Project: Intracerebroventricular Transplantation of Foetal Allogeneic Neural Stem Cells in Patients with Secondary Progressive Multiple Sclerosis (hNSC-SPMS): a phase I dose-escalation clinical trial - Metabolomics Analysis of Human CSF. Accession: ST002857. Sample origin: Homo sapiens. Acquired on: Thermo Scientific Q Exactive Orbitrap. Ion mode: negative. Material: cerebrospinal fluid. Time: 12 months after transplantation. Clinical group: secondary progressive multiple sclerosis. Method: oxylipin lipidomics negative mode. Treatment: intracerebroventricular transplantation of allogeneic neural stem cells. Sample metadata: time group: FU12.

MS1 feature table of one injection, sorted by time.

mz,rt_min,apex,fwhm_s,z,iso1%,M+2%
157.0973,2.25,4.1e4,88,-,-,-
459.9990,2.25,4.0e4,2,-,-,-
584.1386,2.25,3.3e4,131,-,-,-
286.9698,2.25,3.3e4,94,-,-,-
287.1507,2.25,2.5e4,34,-,-,-
311.1501,2.25,2.5e4,15,-,-,-
153.0056,2.25,2.0e4,2,-,-,-
277.0157,2.26,2.1e5,3,-,-,-
223.3755,2.26,1.9e5,3,1,12,-
242.0376,2.26,1.8e5,3,-,-,-
535.9967,2.26,1.8e5,2,1,45,24
226.0064,2.26,1.7e5,3,-,-,-
243.0356,2.26,1.5e5,3,-,-,-
339.9559,2.26,1.4e5,3,-,-,-
227.0041,2.26,1.4e5,2,-,-,-
287.0446,2.26,1.4e5,3,-,-,-
329.9273,2.26,1.3e5,3,-,-,-
343.9619,2.26,1.0e5,3,-,-,-
279.0127,2.26,8.9e4,2,-,-,-
291.0160,2.26,8.2e4,3,-,-,-
485.9777,2.26,7.2e4,3,-,-,-
340.9646,2.26,6.5e4,3,-,-,-
296.9587,2.26,6.3e4,3,-,-,-
209.0788,2.26,5.4e4,14,-,-,-
309.0140,2.26,5.2e4,3,-,-,-
285.0033,2.26,4.7e4,3,-,-,-
658.1582,2.26,4.6e4,92,-,-,-
297.9563,2.26,4.4e4,2,-,-,-
331.9242,2.26,4.3e4,3,-,-,-
153.0911,2.26,4.2e4,16,-,-,-
331.0089,2.26,4.1e4,3,-,-,-
283.0863,2.26,3.6e4,2,-,-,-
298.9539,2.26,3.5e4,3,-,-,-
171.0192,2.26,3.5e4,148,-,-,-
342.9639,2.26,3.2e4,2,-,-,-
364.9462,2.26,3.1e4,2,-,-,-
145.9298,2.26,3.1e4,45,-,-,-
333.9333,2.26,3.0e4,2,-,-,-
297.2437,2.26,2.9e4,96,-,-,-
278.0146,2.26,2.8e4,1,-,-,-
323.9616,2.26,2.7e4,2,-,-,-
365.9038,2.26,2.6e4,2,-,-,-
313.1660,2.26,2.5e4,36,-,-,-
194.0486,2.26,2.4e4,83,-,-,-
229.0688,2.26,2.3e4,71,-,-,-
507.9591,2.26,2.2e4,2,-,-,-
270.2155,2.26,2.2e4,86,-,-,-
212.1288,2.26,2.2e4,5,-,-,-
330.9265,2.26,2.2e4,1,-,-,-
150.9877,2.26,2.2e4,1,-,-,-
222.6837,2.27,9.1e4,3,-,-,-
240.0637,2.27,7.2e4,16,-,-,-
235.9443,2.27,6.0e4,63,-,-,-
156.9983,2.27,3.5e4,99,-,-,-
324.9918,2.27,3.1e4,3,-,-,-
331.0711,2.27,3.0e4,2,-,-,-
595.1215,2.27,2.9e4,121,-,-,-
411.9497,2.27,2.6e4,2,-,-,-
263.0085,2.27,2.6e4,34,-,-,-
239.4451,2.27,2.2e4,3,-,-,-
181.8967,2.27,2.2e4,3,-,-,-
385.1871,2.27,2.0e4,11,-,-,-
375.1663,2.27,2.6e4,3,-,-,-
329.1609,2.27,2.4e4,29,-,-,-
245.9467,2.28,3.0e4,66,-,-,-
242.9434,2.28,7.5e4,145,-,-,-
235.9259,2.28,6.0e4,70,-,-,-
239.0898,2.28,5.5e4,7,-,-,-
137.0233,2.28,2.9e4,86,-,-,-
179.9355,2.28,2.2e4,46,-,-,-
200.8804,2.28,2.1e4,81,-,-,-
116.7957,2.28,2.1e4,3,-,-,-
150.0009,2.29,3.8e4,2,-,-,-
357.9241,2.29,2.3e4,61,-,-,-
245.1396,2.30,3.8e4,18,-,-,-
341.1605,2.30,2.1e4,19,-,-,-
226.9970,2.30,3.6e4,72,-,-,-
209.0937,2.31,2.5e4,18,-,-,-
259.0827,2.32,6.3e4,5,-,-,-
207.9307,2.32,4.0e4,59,-,-,-
283.1554,2.32,2.7e4,18,-,-,-
419.0511,2.32,2.2e4,74,-,-,-
299.0721,2.32,9.7e4,3,-,-,-
361.0236,2.32,7.2e4,3,-,-,-
506.0369,2.32,5.0e4,3,-,-,-
351.1303,2.32,4.5e4,3,-,-,-
323.0543,2.32,4.3e4,3,-,-,-
576.1154,2.32,4.2e4,2,-,-,-
305.0885,2.32,3.3e4,5,-,-,-
279.1094,2.32,2.6e4,2,-,-,-
395.9920,2.32,2.4e4,3,-,-,-
351.0683,2.32,2.0e4,2,-,-,-
365.0192,2.32,2.0e4,3,-,-,-
297.0751,2.33,2.3e5,3,-,-,-
301.0059,2.33,1.7e5,3,-,-,-
364.0216,2.33,9.2e4,3,-,-,-
150.9877,2.33,8.6e4,3,-,-,-
406.0209,2.33,6.7e4,3,-,-,-
405.1919,2.33,5.9e4,2,-,-,-
329.1761,2.33,4.6e4,2,-,-,-
341.0648,2.33,4.5e4,2,-,-,-
303.1453,2.33,4.3e4,5,-,-,-
261.5386,2.33,4.3e4,2,-,-,-
551.1480,2.33,4.2e4,94,-,-,-
363.0237,2.33,3.9e4,2,-,-,-
329.0736,2.33,3.2e4,3,-,-,-
432.0094,2.33,3.1e4,3,-,-,-
487.1829,2.33,3.0e4,2,-,-,-
192.0660,2.33,2.7e4,2,-,-,-
243.0879,2.33,2.7e4,4,-,-,-
277.0934,2.33,2.3e4,2,-,-,-
175.0645,2.33,2.0e4,24,-,-,-
322.8868,2.33,2.0e4,6,-,-,-
301.0233,2.33,6.9e4,4,-,-,-
302.0052,2.33,3.9e4,3,-,-,-
500.0903,2.33,3.8e4,75,-,-,-
166.0864,2.33,3.5e4,90,-,-,-
282.9950,2.33,3.4e4,3,-,-,-
303.0028,2.33,2.6e4,4,-,-,-
225.9152,2.33,2.2e4,57,-,-,-
167.0705,2.33,2.1e4,49,-,-,-
431.0111,2.33,2.1e4,3,-,-,-
300.0256,2.34,8.5e4,3,-,-,-
353.0138,2.34,2.8e4,3,-,-,-
647.1289,2.34,2.2e4,81,-,-,-
732.1773,2.34,2.1e4,46,-,-,-
292.9953,2.35,3.0e4,3,-,-,-
572.1122,2.35,2.7e4,86,-,-,-
179.9851,2.35,2.7e4,2,-,-,-
646.1314,2.35,2.2e4,65,-,-,-
116.9198,2.36,4.7e4,85,-,-,-
257.1395,2.37,6.1e4,19,-,-,-
127.0387,2.37,2.7e4,3,-,-,-
407.2077,2.37,1.6e5,2,1,25,-
183.0040,2.37,1.2e5,6,-,-,-
744.1406,2.37,2.7e4,94,-,-,-
331.1919,2.37,2.5e4,2,-,-,-
232.9883,2.37,2.1e4,54,-,-,-
267.9289,2.38,2.9e4,55,-,-,-
195.9801,2.38,2.2e4,2,-,-,-
465.2126,2.40,2.2e4,4,-,-,-
411.1580,2.41,1.9e5,4,1,25,37
182.9206,2.41,2.0e4,67,-,-,-
223.3754,2.42,1.5e5,3,-,-,-
222.6793,2.42,1.2e5,2,-,-,-
185.0422,2.42,3.1e4,64,-,-,-
270.1714,2.42,2.4e4,2,-,-,-
239.4446,2.42,2.1e4,2,-,-,-
552.1488,2.42,2.0e4,60,-,-,-
535.9967,2.42,3.0e5,2,1,36,25
226.0064,2.42,1.9e5,3,-,-,-
227.0041,2.42,1.7e5,2,-,-,-
242.0376,2.42,1.5e5,3,-,-,-
243.0356,2.42,1.2e5,3,-,-,-
343.9618,2.42,1.0e5,3,-,-,-
222.6838,2.42,1.0e5,2,-,-,-
357.0075,2.42,9.1e4,3,-,-,-
277.0157,2.42,8.6e4,3,-,-,-
331.0089,2.42,8.5e4,3,-,-,-
375.9327,2.42,7.3e4,3,-,-,-
340.9638,2.42,6.8e4,3,-,-,-
309.0141,2.42,5.6e4,2,-,-,-
365.9037,2.42,5.1e4,3,-,-,-
283.0862,2.42,4.9e4,2,-,-,-
485.9777,2.42,4.6e4,2,-,-,-
447.0641,2.42,3.7e4,10,1,47,-
279.0127,2.42,3.6e4,3,-,-,-
342.9642,2.42,3.5e4,3,-,-,-
459.9990,2.42,3.0e4,2,-,-,-
383.9822,2.42,2.8e4,2,-,-,-
756.0744,2.42,2.5e4,3,-,-,-
411.9496,2.42,2.4e4,2,-,-,-
269.0341,2.42,2.1e4,2,-,-,-
260.9161,2.42,2.1e4,62,-,-,-
216.9662,2.42,2.0e4,83,-,-,-
169.0499,2.42,2.0e4,8,-,-,-
291.0160,2.43,1.7e5,3,-,-,-
657.1582,2.43,9.6e4,145,-,-,-
385.9616,2.43,8.4e4,3,-,-,-
287.0447,2.43,5.5e4,3,-,-,-
594.1231,2.43,4.6e4,110,-,-,-
446.0851,2.43,4.1e4,147,-,-,-
255.1965,2.43,3.4e4,145,-,-,-
344.9604,2.43,3.1e4,2,-,-,-
333.9331,2.43,3.0e4,2,-,-,-
330.9353,2.43,2.9e4,1,-,-,-
377.9294,2.43,2.6e4,3,-,-,-
331.0711,2.43,2.6e4,1,-,-,-
300.0255,2.44,1.4e5,3,-,-,-
301.0233,2.44,1.2e5,3,-,-,-
257.1757,2.44,3.1e4,104,-,-,-
367.9006,2.44,3.0e4,3,-,-,-
353.0135,2.44,2.9e4,2,-,-,-
292.9953,2.44,2.8e4,1,-,-,-
329.9271,2.44,2.0e4,2,-,-,-
367.0140,2.44,2.8e4,2,-,-,-
113.0595,2.44,2.1e4,32,-,-,-
270.0787,2.45,1.7e5,2,1,17,-
403.1974,2.45,2.1e4,6,-,-,-
149.0598,2.45,2.0e4,37,-,-,-
327.9741,2.45,3.0e4,4,-,-,-
127.0388,2.45,2.8e4,8,-,-,-
289.1659,2.46,3.0e4,4,-,-,-
201.1127,2.47,1.6e5,8,1,10,-
227.1286,2.47,5.3e4,46,-,-,-
223.0944,2.47,3.0e4,7,-,-,-
301.0059,2.48,1.7e5,3,-,-,-
381.2032,2.48,9.4e4,4,-,-,-
303.0026,2.48,2.5e4,3,-,-,-
152.0343,2.49,7.6e4,3,-,-,-
302.0049,2.49,3.7e4,2,-,-,-
285.0896,2.49,3.7e4,2,-,-,-
583.2568,2.49,3.7e4,2,-,-,-
282.9948,2.49,3.1e4,9,-,-,-
224.0613,2.49,2.4e4,20,-,-,-
164.9302,2.49,2.1e4,51,-,-,-
375.0247,2.49,2.9e4,4,-,-,-
187.1333,2.50,6.0e4,17,-,-,-
216.1238,2.50,3.3e4,144,-,-,-
159.1017,2.51,8.9e4,6,-,-,-
296.1481,2.51,4.4e4,3,-,-,-
198.0588,2.51,4.2e4,2,-,-,-
239.1287,2.51,2.3e4,19,-,-,-
300.0255,2.53,1.1e5,3,-,-,-
301.0233,2.53,8.1e4,3,-,-,-
224.0321,2.53,6.7e4,5,-,-,-
367.0138,2.53,2.6e4,2,-,-,-
353.0140,2.53,2.2e4,2,-,-,-
240.0638,2.55,4.8e4,2,-,-,-
127.0388,2.55,2.7e4,5,-,-,-
161.9612,2.56,2.9e4,65,-,-,-
237.0438,2.57,3.5e4,4,-,-,-
409.2234,2.57,2.4e4,2,-,-,-
417.2131,2.58,3.9e4,6,-,-,-
271.2280,2.59,2.7e4,91,-,-,-
435.0822,2.60,4.0e4,147,-,-,-
411.2389,2.60,6.2e4,6,-,-,-
152.9775,2.60,5.1e4,71,-,-,-
239.9030,2.60,2.9e4,70,-,-,-
185.1176,2.61,1.1e5,81,-,-,-
118.9256,2.61,6.2e4,4,-,-,-
152.0343,2.62,6.3e4,4,-,-,-
487.2550,2.62,5.0e4,5,-,-,-
127.0384,2.62,2.8e4,2,-,-,-
367.1585,2.64,1.4e5,2,1,19,-
271.1553,2.65,5.9e4,12,-,-,-
223.3752,2.65,2.7e4,11,-,-,-
285.1708,2.65,2.5e4,23,-,-,-
239.4446,2.65,2.1e4,11,-,-,-
212.0452,2.65,2.0e4,3,-,-,-
242.0377,2.66,2.6e5,2,1,12,-
211.0459,2.66,2.5e5,3,-,-,-
243.0357,2.66,2.0e5,2,-,-,-
168.9985,2.66,1.2e5,3,-,-,-
151.9875,2.66,6.8e4,3,-,-,-
118.9256,2.66,6.0e4,5,-,-,-
152.9671,2.66,4.3e4,2,-,-,-
343.9619,2.66,4.3e4,3,-,-,-
152.9846,2.66,4.3e4,3,-,-,-
277.0158,2.66,3.9e4,2,-,-,-
288.0436,2.66,3.9e4,2,-,-,-
385.9617,2.66,3.6e4,2,-,-,-
253.9550,2.66,3.6e4,66,-,-,-
289.0413,2.66,3.2e4,2,-,-,-
340.9637,2.66,2.6e4,2,-,-,-
213.0253,2.66,2.5e4,3,-,-,-
222.6798,2.66,2.3e4,16,-,-,-
371.1898,2.66,4.3e4,2,-,-,-
239.0896,2.69,2.0e4,2,-,-,-
197.1177,2.70,2.6e4,23,-,-,-
249.9781,2.70,1.7e5,70,-,-,-
355.1765,2.70,3.7e4,3,-,-,-
339.9195,2.70,2.3e4,58,-,-,-
208.0612,2.70,2.0e4,9,-,-,-
409.2230,2.72,2.3e4,2,-,-,-
303.9888,2.73,9.1e4,72,-,-,-
339.1814,2.73,2.9e4,3,-,-,-
215.1285,2.74,1.2e5,10,-,-,-
303.1814,2.74,4.3e4,2,-,-,-
127.0389,2.74,2.9e4,4,-,-,-
237.1106,2.74,2.1e4,9,-,-,-
369.1742,2.75,2.0e4,3,-,-,-
431.2287,2.77,9.9e4,6,1,24,-
245.0830,2.77,4.1e4,2,-,-,-
453.2110,2.77,2.3e4,6,-,-,-
118.9256,2.79,6.0e4,6,-,-,-
230.9556,2.79,2.0e4,63,-,-,-
322.0834,2.80,2.5e4,2,-,-,-
302.1319,2.80,2.6e4,2,-,-,-
264.1582,2.81,1.3e5,3,1,14,-
300.1349,2.81,8.2e4,2,-,-,-
225.1493,2.81,4.8e4,3,-,-,-
237.0437,2.81,3.3e4,4,-,-,-
378.1510,2.81,2.7e4,2,-,-,-
354.1903,2.81,2.5e4,3,-,-,-
326.1287,2.81,2.3e4,2,-,-,-
150.9817,2.81,2.2e4,28,-,-,-
345.0988,2.81,2.0e4,2,-,-,-
226.9866,2.82,8.1e4,6,-,-,-
201.1490,2.84,3.7e4,15,-,-,-
323.8845,2.84,2.1e4,72,-,-,-
166.0499,2.84,4.5e4,5,-,-,-
300.0256,2.85,1.8e5,3,-,-,-
301.0232,2.85,1.4e5,2,-,-,-
225.0073,2.85,1.2e5,3,-,-,-
345.0320,2.85,6.0e4,2,-,-,-
367.0139,2.85,5.9e4,2,-,-,-
353.0137,2.85,4.4e4,3,-,-,-
355.0109,2.85,2.0e4,2,-,-,-
127.0383,2.87,2.5e4,3,-,-,-
255.1602,2.87,2.6e4,47,-,-,-
118.9256,2.88,5.9e4,9,-,-,-
240.0636,2.89,4.6e4,3,-,-,-
200.8583,2.89,2.0e4,56,-,-,-
197.1540,2.89,2.6e4,2,-,-,-
369.1742,2.92,3.9e4,2,-,-,-
251.0961,2.92,3.6e4,7,-,-,-
179.0706,2.94,1.6e5,2,-,-,-
289.0694,2.95,4.5e4,4,-,-,-
180.9231,2.95,2.6e4,103,-,-,-
222.0846,2.95,2.5e4,3,-,-,-
223.3746,2.95,2.1e4,2,-,-,-
209.0809,2.95,2.1e4,7,-,-,-
127.0385,2.96,2.7e4,6,-,-,-
255.1026,2.97,6.2e4,3,-,-,-
304.0397,2.97,4.2e4,4,-,-,-
118.9255,2.99,5.1e4,2,-,-,-
269.1396,2.99,2.7e4,5,-,-,-
199.1333,3.00,1.0e5,64,1,12,-
273.1709,3.00,7.2e4,13,-,-,-
127.0383,3.00,2.5e4,5,-,-,-
223.3753,3.01,2.2e4,5,-,-,-
409.2349,3.01,2.1e4,5,-,-,-
377.0039,3.02,2.3e4,3,-,-,-
304.9645,3.02,2.2e4,3,-,-,-
221.0816,3.04,1.9e5,5,1,13,-
302.0049,3.04,8.5e4,2,-,-,-
303.0026,3.04,6.8e4,2,-,-,-
347.0114,3.04,5.1e4,2,-,-,-
206.9722,3.04,3.2e4,70,-,-,-
211.1334,3.04,3.2e4,9,-,-,-
282.9950,3.04,6.8e4,4,-,-,-
281.1370,3.04,5.0e4,7,-,-,-
251.1266,3.05,2.2e4,9,-,-,-
299.1864,3.06,3.5e4,11,-,-,-
362.1728,3.07,2.0e4,2,-,-,-
118.9256,3.08,5.5e4,5,-,-,-
317.1970,3.08,5.3e4,2,-,-,-
117.9178,3.08,2.0e4,28,-,-,-
375.0246,3.08,2.1e5,4,1,29,16
357.0141,3.08,1.1e5,4,1,25,17
127.0389,3.09,2.3e4,3,-,-,-
229.1442,3.10,1.2e5,7,1,16,-
211.0356,3.10,2.0e4,7,-,-,-
431.1234,3.10,2.8e4,93,-,-,-
315.0580,3.11,2.3e5,3,-,-,-
291.0160,3.11,9.6e4,2,-,-,-
403.9459,3.11,8.0e4,2,-,-,-
351.0346,3.11,8.0e4,2,-,-,-
413.9747,3.11,6.3e4,2,-,-,-
295.1552,3.11,6.2e4,3,-,-,-
300.0433,3.11,4.8e4,3,-,-,-
316.0569,3.11,4.2e4,2,-,-,-
353.0312,3.11,4.1e4,2,-,-,-
405.9428,3.11,4.1e4,2,-,-,-
317.0545,3.11,3.6e4,2,-,-,-
439.1528,3.11,3.6e4,9,-,-,-
359.0220,3.11,3.4e4,2,-,-,-
385.0213,3.11,3.1e4,2,-,-,-
365.0345,3.11,2.8e4,2,-,-,-
371.9755,3.11,2.3e4,2,-,-,-
221.9828,3.11,2.3e4,63,-,-,-
261.0745,3.11,2.1e4,3,-,-,-
195.1020,3.12,3.8e4,4,-,-,-
239.0922,3.12,9.5e4,4,-,-,-
511.2915,3.12,2.7e4,2,-,-,-
249.1131,3.14,5.0e4,6,-,-,-
256.1918,3.15,1.0e5,2,1,16,-
221.1180,3.17,1.2e5,7,1,11,-
289.1059,3.17,4.6e4,7,-,-,-
259.1188,3.19,2.1e4,11,-,-,-
195.1384,3.20,3.8e4,2,-,-,-
288.9367,3.20,2.1e4,51,-,-,-
315.1813,3.22,8.3e4,4,1,20,-
215.1648,3.22,7.4e4,7,-,-,-
209.1542,3.23,2.1e5,3,1,13,-
253.1445,3.23,8.8e4,4,1,19,-
321.1321,3.23,3.4e4,3,-,-,-
283.2644,3.23,2.7e4,89,-,-,-
324.2180,3.23,6.0e4,2,-,-,-
271.1915,3.25,2.4e4,18,-,-,-
327.1815,3.26,2.6e4,15,-,-,-
427.0323,3.27,3.0e4,5,-,-,-
193.0863,3.28,1.6e5,3,1,10,-
403.9457,3.28,1.1e5,3,1,23,43
240.0636,3.28,7.5e4,5,-,-,-
297.5798,3.28,6.9e4,2,-,-,-
255.0544,3.28,6.8e4,2,-,-,-
300.0256,3.28,6.4e4,7,-,-,-
684.0356,3.28,6.2e4,2,-,-,-
